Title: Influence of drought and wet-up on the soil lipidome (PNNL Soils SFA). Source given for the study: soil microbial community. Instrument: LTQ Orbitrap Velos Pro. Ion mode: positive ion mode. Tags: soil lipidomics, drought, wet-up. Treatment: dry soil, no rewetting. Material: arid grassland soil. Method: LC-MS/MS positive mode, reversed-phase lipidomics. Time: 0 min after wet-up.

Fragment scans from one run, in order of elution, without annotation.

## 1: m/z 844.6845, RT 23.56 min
184.0729:100 185.0764:16 186.0768:5 523.2689:23 537.2474:3 539.2634:17 549.2504:17 566.2515:10 567.2595:58 664.6214:6 826.7847:4 827.5426:6

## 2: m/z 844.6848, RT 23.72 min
101.0991:4 158.0657:4 174.9113:4 184.0730:100 185.0771:16 260.1578:5 341.2080:4 371.1072:5 377.7545:5 523.2737:6 546.7213:6 567.2614:7 635.6032:5 664.6177:19 682.6202:9 695.6487:5 742.6347:5 821.0610:5

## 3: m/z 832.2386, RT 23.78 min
147.0654:15 149.0446:21 184.0729:14 207.0320:9 221.0840:49 225.0426:10 239.0943:9 266.9985:13 281.0505:51 285.0090:11 299.0612:19 326.9652:7 341.0172:29 355.0693:100 359.0277:11 400.9840:11 415.0359:20 429.0880:5

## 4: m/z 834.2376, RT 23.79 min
147.0653:29 149.0446:37 221.0839:75 222.0848:17 223.0805:16 225.0426:15 266.9984:17 281.0505:68 282.0508:23 283.0472:27 299.0611:27 341.0173:33 343.0149:20 355.0692:100 356.0697:53 357.0668:73 415.0357:18 417.0339:23

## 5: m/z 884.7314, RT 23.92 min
241.1430:7 259.1500:32 333.2078:14 335.2733:4 517.4921:4 569.4986:5 570.4827:10 589.5129:3 591.4530:100 593.4811:7 607.3224:16 609.5618:5 746.5646:7 848.8600:10 849.8335:9 866.1499:7 866.8275:59 867.7166:87

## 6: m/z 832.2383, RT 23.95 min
147.0653:17 149.0445:23 184.0729:95 185.0766:8 207.0321:11 221.0840:53 225.0419:10 239.0940:7 266.9985:15 281.0503:50 285.0093:13 299.0607:21 326.9647:8 341.0165:29 355.0690:100 359.0270:13 400.9842:12 415.0345:19

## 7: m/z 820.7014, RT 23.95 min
500.4813:3 510.4788:32 528.4677:100 529.4334:3 556.4946:6 802.8168:25

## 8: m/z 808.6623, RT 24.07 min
262.2251:6 616.6787:5 628.6779:100 630.6837:14 646.6533:27 790.7880:23

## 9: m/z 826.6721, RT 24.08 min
184.0353:26 544.5679:4 548.3230:4 549.3712:6 571.8295:3 572.6494:5 664.7279:6 790.8018:9 794.8340:3 798.6246:4 808.7684:100 809.8030:7

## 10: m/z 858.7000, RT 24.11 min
571.5119:4 580.3823:6 696.6681:100 812.7997:3 822.7043:9 823.6176:4 826.8753:4 840.7271:92 841.8157:13

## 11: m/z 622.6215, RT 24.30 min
264.3112:25 265.2838:9 267.2936:5 282.3093:37 300.3268:55 323.3829:7 340.4102:30 586.6718:6 604.6985:100

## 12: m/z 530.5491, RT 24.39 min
263.1190:5 377.4561:3 394.2808:3 484.8289:4 498.5537:6 500.5031:8 502.5344:3 511.3322:8 512.5170:44 513.4854:100

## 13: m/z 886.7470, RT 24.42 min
549.2480:11 608.2616:11 609.2690:100

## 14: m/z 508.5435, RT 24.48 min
507.8840:10 508.5953:100

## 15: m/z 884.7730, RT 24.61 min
299.2426:5 317.2217:3 340.2264:22 352.2319:4 370.1838:32 589.4641:6 591.4963:3 597.6074:5 614.5908:5 638.5588:4 848.7372:13 865.9420:9 866.7990:100 867.6890:13

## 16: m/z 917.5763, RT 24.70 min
312.3254:4 480.2511:7 503.2435:25 520.2470:7 521.2538:18 547.2329:10 552.2723:35 565.2438:52 579.2588:100 580.2672:16 606.2463:28 607.2544:60 639.2802:81 799.5513:19 843.5401:6 858.5645:7 885.5507:35 917.5740:10

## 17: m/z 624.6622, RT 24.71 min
267.2399:15 268.2477:16 269.2873:3 300.3104:29 323.3291:17 324.3543:25 325.3472:7 356.3990:34 588.6657:7 592.6163:3 606.6730:100 607.5571:4

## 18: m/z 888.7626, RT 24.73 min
589.4426:3 591.5339:8 592.5082:4 594.6309:3 595.5493:9 597.6425:3 608.3445:3 609.3480:45 610.3363:85 611.3466:11 852.8001:9 853.7532:24 856.8427:4 860.6735:6 870.1359:8 870.8539:100 871.7420:83 872.4588:5

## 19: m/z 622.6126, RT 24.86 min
267.2071:47 295.3069:4 300.2645:5 312.2761:11 323.2914:65 324.2684:4 338.3820:4 354.3307:6 356.4283:8 410.4372:6 594.6906:6 604.6353:100 605.5449:6

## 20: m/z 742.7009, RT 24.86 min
441.4942:3 472.4280:5 476.4268:4 486.5801:3 684.5822:12 686.6452:4 697.7753:3 705.8348:6 706.7272:11 707.7122:5 714.6521:3 723.7085:28 724.7184:100 725.6814:25

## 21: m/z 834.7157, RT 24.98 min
545.4877:4 547.5197:7 563.5219:13 569.5165:6 798.8174:6 799.7861:9 816.8715:100 817.7667:15

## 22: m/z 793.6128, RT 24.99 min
196.9912:7 355.1910:7 527.4154:6 601.5684:3 609.5978:3 669.5037:3 737.6614:4 743.5955:6 757.7013:6 761.6234:16 774.9300:8 775.7697:100 776.6658:4

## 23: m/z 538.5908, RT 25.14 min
282.2726:22 296.3170:23 520.6573:100 521.6507:24

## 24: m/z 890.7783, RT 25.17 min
573.5298:6 575.6556:3 595.5815:5 596.5786:10 597.5634:11 598.6250:6 599.5453:5 612.2935:4 846.9237:7 854.9573:10 855.8322:26 872.8459:100 873.7682:56

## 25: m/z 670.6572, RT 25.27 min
264.2679:17 265.2707:21 266.2587:8 282.2785:27 283.2819:31 284.2846:12 300.2889:27 301.2925:34 302.2951:14 318.2996:10 319.3031:13 320.3052:5 368.3883:4 369.3910:8 370.3948:7 634.6404:22 651.6454:5 652.6508:100

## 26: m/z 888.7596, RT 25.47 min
337.2507:4 567.4496:17 569.5025:25 589.5172:73 591.5305:78 593.5438:25 595.4954:35 597.6210:6 601.5663:32 617.5742:4 619.6176:5 621.5520:6 852.7240:10 853.8206:12 856.8554:4 870.1542:9 870.8946:80 871.7482:100

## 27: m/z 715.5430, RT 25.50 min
187.0649:11 225.0832:7 227.1505:13 523.3808:6 529.5343:16 541.6260:14 565.5320:6 579.5006:7 591.5174:8 605.5262:9 619.6596:8 633.5815:7 646.6238:6 659.6060:10 678.7963:7 696.7477:82 697.7223:100 698.6947:7

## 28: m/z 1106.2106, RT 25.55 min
296.3303:4 552.6065:49 553.6098:100 554.6129:50

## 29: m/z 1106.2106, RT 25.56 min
552.6700:48 553.6147:100 554.5892:48

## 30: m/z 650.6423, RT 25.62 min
266.2835:4 284.2944:8 295.2990:28 322.3462:9 323.3304:29 340.3567:100 384.3828:4 632.6326:15 650.6367:53

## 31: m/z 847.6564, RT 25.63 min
581.4734:5 635.5839:4 689.5627:8 811.7009:8 829.0705:24 829.8577:100 830.6964:6

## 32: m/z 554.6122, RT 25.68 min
283.3192:1 296.3305:14 297.3340:20 298.3372:5 300.3253:2 301.3287:2 535.5996:10 536.6035:6 554.6131:100

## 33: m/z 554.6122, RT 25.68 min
535.8171:100 536.8353:14

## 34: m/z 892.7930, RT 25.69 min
575.4500:3 594.5875:4 595.5299:12 596.5239:23 597.5267:27 598.5019:12 599.5204:16 600.5454:5 601.5711:6 857.0174:6 857.8010:12 860.8740:4 874.8347:57 875.7499:100

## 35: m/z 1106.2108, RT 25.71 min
296.3298:4 297.3332:3 552.6063:48 553.6096:100 554.6127:47

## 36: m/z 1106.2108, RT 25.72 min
552.6714:48 553.6255:100 554.6078:50

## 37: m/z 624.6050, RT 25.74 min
149.1506:4 163.1345:4 191.1244:6 205.2099:5 259.2935:5 341.3890:6 347.4116:5 359.3473:6 387.3335:8 410.4101:25 415.3371:7 457.4832:12 483.4499:7 497.5165:5 511.4768:5 525.6176:14 606.6839:35 607.6473:100

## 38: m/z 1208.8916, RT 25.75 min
125.8417:43 141.0411:57 173.9650:48 207.1771:48 230.2160:48 268.0802:52 284.2597:48 285.1032:47 290.2923:45 291.2691:48 383.1807:42 419.3886:52 430.8113:55 458.0912:47 1022.6403:60 1059.1741:53 1190.9500:100

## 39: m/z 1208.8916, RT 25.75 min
649.6360:4 664.6575:5 752.0237:4 762.3817:4 780.6006:5 791.9907:3 835.8777:46 853.8879:7 930.8740:4 1136.4871:4 1141.1492:4 1151.3448:4 1172.9309:12 1177.5253:4 1181.1897:3 1190.1516:9 1191.1333:100 1192.2451:3

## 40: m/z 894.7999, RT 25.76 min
549.6451:3 595.6401:5 596.6185:9 597.6731:16 598.5304:20 599.5974:19 601.6785:3 617.5588:27 831.9653:3 834.8427:4 836.9271:3 848.8619:4 849.8483:11 858.8225:11 859.7880:11 862.8196:7 876.8181:100 877.8054:91

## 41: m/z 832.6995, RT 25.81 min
397.4512:7 566.2753:3 576.6823:4 796.9153:5 814.8725:100 815.8674:6

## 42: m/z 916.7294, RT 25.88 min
311.2045:4 312.2093:3 593.5413:5 594.5879:3 595.5299:39 596.5137:29 597.5115:31 617.5797:4 619.6045:7 621.5106:47 623.5490:14 625.5443:3 645.6005:4 881.1065:4 881.9182:10 897.8389:4 899.0765:38 899.8031:100

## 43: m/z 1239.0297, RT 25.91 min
379.1619:16 397.3832:12 411.3250:30 577.5068:7 595.4947:11 609.3876:13 694.4860:4 793.8004:16 807.5191:6 825.4421:4 1023.2573:4 1023.9458:15 1185.0167:7 1202.8148:6 1203.5416:4 1207.0078:7 1220.9650:100 1222.0944:19

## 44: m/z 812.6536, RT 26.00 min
534.2616:35 535.2691:100

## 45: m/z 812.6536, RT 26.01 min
534.4961:17 535.3204:100

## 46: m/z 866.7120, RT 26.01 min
546.6064:4 547.6002:4 565.4619:5 566.5276:16 567.5008:19 568.5598:4 569.5331:7 570.5403:13 571.5230:14 599.5844:18 600.5834:64 601.5683:79 602.5129:9 603.5637:8 831.7533:13 834.8210:5 848.7338:35 849.7701:100

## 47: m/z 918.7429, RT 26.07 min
595.5544:16 596.5527:48 597.5477:53 598.5674:36 599.5482:36 600.5717:3 620.5312:5 621.5319:14 622.5436:19 623.5472:24 883.0341:4 883.7753:9 900.0338:7 901.0723:50 901.8118:100

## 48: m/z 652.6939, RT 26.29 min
295.2782:13 296.2973:18 298.2839:8 323.3429:17 324.3442:23 325.3468:4 328.3733:5 352.3754:4 396.4110:44 410.4325:39 424.4618:44 616.7209:3 634.7567:100 635.7437:13

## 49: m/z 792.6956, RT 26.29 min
247.0964:11 259.0962:9 296.3311:6 374.3781:21 392.3881:48 410.3980:25 424.3769:7 428.4098:6 519.4391:10 520.4439:33 521.4464:32 525.3934:12 526.3964:23 548.4738:17 549.4766:22 738.7055:7 756.7200:30 774.7314:100

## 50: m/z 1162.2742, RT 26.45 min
580.6376:49 581.6409:100 582.6440:48

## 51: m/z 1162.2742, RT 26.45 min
580.7486:50 581.6660:100 582.6354:52

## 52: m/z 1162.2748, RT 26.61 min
580.6381:48 581.6411:100 582.6442:50

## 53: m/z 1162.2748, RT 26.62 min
580.6629:48 581.6671:100 582.6850:51

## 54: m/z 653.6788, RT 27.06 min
357.3322:4 368.4565:3 373.2840:100 396.4104:13 397.4127:9 625.4282:4 635.5081:26 636.5391:3 653.6757:42

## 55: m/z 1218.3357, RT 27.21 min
608.6689:50 609.6718:100 610.6751:49

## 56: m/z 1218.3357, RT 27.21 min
608.7758:50 609.7230:100 610.6694:45

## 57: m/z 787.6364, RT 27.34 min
187.0025:38 581.4963:19 583.5475:17 595.5893:40 599.6371:14 601.6104:60 609.4637:18 613.5488:62 637.5027:22 649.5921:25 651.4420:41 663.6472:47 677.5155:29 691.6702:26 705.6984:32 717.6359:20 731.5388:32 769.7239:100

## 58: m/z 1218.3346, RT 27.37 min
608.6689:50 609.6717:100 610.6751:50

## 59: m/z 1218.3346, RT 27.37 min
608.7567:46 609.7255:100 610.6814:46

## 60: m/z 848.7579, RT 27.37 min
547.5356:14 548.5391:45 549.5319:44 562.5536:6 563.5622:7 575.5897:27 576.5827:85 577.5540:100 830.8601:5 831.7845:45
